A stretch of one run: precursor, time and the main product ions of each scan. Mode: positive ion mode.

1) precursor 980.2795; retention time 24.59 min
{"mz": [147.066, 149.045, 221.085, 225.043, 239.096, 281.052, 285.010, 299.062, 341.019, 355.071, 359.029, 400.985, 415.038, 429.090],
 "intensity": [0.224, 0.644, 0.846, 0.474, 0.232, 1.000, 0.272, 0.585, 0.918, 0.805, 0.534, 0.188, 0.395, 0.201]}

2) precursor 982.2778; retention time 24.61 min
{"mz": [149.045, 221.085, 225.044, 281.052, 282.052, 299.062, 341.019, 342.019, 343.016, 355.071, 356.071, 357.069, 359.029, 415.038],
 "intensity": [0.764, 0.953, 0.505, 1.000, 0.274, 0.577, 0.718, 0.300, 0.289, 0.634, 0.275, 0.293, 0.470, 0.265]}

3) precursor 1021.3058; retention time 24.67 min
{"mz": [310.349, 664.769, 839.910, 902.904, 903.808, 937.152, 939.461, 961.883, 962.871, 963.796, 964.768, 986.720, 1004.109, 1004.922],
 "intensity": [0.226, 0.160, 0.140, 0.182, 0.179, 0.296, 0.145, 0.487, 0.426, 1.000, 0.234, 0.230, 0.436, 0.593]}

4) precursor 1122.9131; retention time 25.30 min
{"mz": [757.584, 990.831, 1062.909, 1064.909, 1065.948, 1075.119, 1075.827, 1077.009, 1078.012, 1078.960, 1080.697, 1104.151, 1105.029, 1106.023],
 "intensity": [0.112, 0.115, 0.242, 0.358, 0.112, 0.256, 0.635, 0.291, 0.310, 0.182, 0.148, 0.187, 1.000, 0.113]}

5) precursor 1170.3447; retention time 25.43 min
{"mz": [519.335, 785.804, 813.952, 1028.087, 1054.416, 1058.884, 1084.869, 1109.799, 1111.103, 1111.971, 1133.846, 1134.773, 1151.961, 1152.952],
 "intensity": [0.331, 0.196, 0.119, 0.131, 0.121, 0.137, 0.466, 0.200, 0.166, 0.185, 0.142, 0.118, 0.461, 1.000]}

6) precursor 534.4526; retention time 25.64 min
{"mz": [186.141, 449.052, 474.321, 475.189, 476.377, 477.211, 478.332, 488.925, 498.236, 499.212, 516.326, 517.309, 525.941, 534.460],
 "intensity": [0.057, 0.046, 0.048, 0.107, 0.094, 0.094, 0.036, 0.036, 0.040, 0.076, 0.268, 0.327, 0.051, 1.000]}

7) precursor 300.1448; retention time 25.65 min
{"mz": [129.132, 161.202, 211.141, 214.118, 223.104, 228.095, 240.016, 241.267, 244.150, 245.075, 253.235, 258.255, 282.320, 283.082],
 "intensity": [0.058, 0.249, 0.107, 0.132, 0.088, 0.092, 0.070, 0.197, 0.054, 0.112, 0.091, 0.084, 0.600, 1.000]}

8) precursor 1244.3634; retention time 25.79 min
{"mz": [920.852, 1017.447, 1099.231, 1169.740, 1185.515, 1187.593, 1191.968, 1193.195, 1202.807, 1209.066, 1212.755, 1214.936, 1227.150, 1228.003],
 "intensity": [0.132, 0.244, 0.082, 0.088, 0.082, 0.185, 0.095, 0.092, 0.081, 0.166, 0.076, 0.083, 1.000, 0.474]}

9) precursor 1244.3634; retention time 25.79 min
{"mz": [1021.998, 1077.815, 1112.071, 1159.182, 1183.715, 1184.764, 1207.787, 1208.705, 1214.067, 1223.072, 1225.380, 1226.058, 1226.998, 1235.009],
 "intensity": [0.167, 0.142, 0.107, 0.137, 0.209, 0.175, 0.240, 0.090, 0.123, 0.129, 0.126, 1.000, 0.277, 0.088]}

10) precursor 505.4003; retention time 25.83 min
{"mz": [227.113, 235.147, 253.006, 283.131, 375.324, 417.365, 420.971, 445.254, 447.049, 448.074, 487.330, 488.277, 496.849, 497.476],
 "intensity": [0.189, 0.172, 0.980, 0.309, 0.307, 0.198, 0.200, 0.541, 0.468, 0.156, 0.790, 1.000, 0.924, 0.424]}

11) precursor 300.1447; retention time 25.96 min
{"mz": [123.115, 171.031, 183.083, 195.138, 212.078, 239.023, 240.042, 242.941, 245.116, 257.003, 258.155, 264.946, 282.312, 283.129],
 "intensity": [0.133, 0.090, 0.139, 0.749, 0.104, 0.219, 0.144, 0.090, 0.420, 0.139, 0.095, 0.155, 0.413, 1.000]}

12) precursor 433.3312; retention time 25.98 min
{"mz": [85.114, 141.087, 149.049, 275.073, 289.105, 293.220, 307.272, 321.047, 322.958, 373.213, 375.272, 397.324, 415.243, 416.268],
 "intensity": [0.404, 0.847, 0.158, 0.952, 1.000, 0.268, 0.232, 0.111, 0.062, 0.043, 0.074, 0.046, 0.217, 0.184]}

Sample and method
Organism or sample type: Homo sapiens
Instrument: LTQ Velos ETD
Preparation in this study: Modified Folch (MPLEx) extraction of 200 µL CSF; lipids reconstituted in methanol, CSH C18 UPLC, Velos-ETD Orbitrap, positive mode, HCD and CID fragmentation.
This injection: method: lipidomics LC-MS/MS positive mode; clinical group: reference population (no known metabolic disease); material: cerebrospinal fluid
Title: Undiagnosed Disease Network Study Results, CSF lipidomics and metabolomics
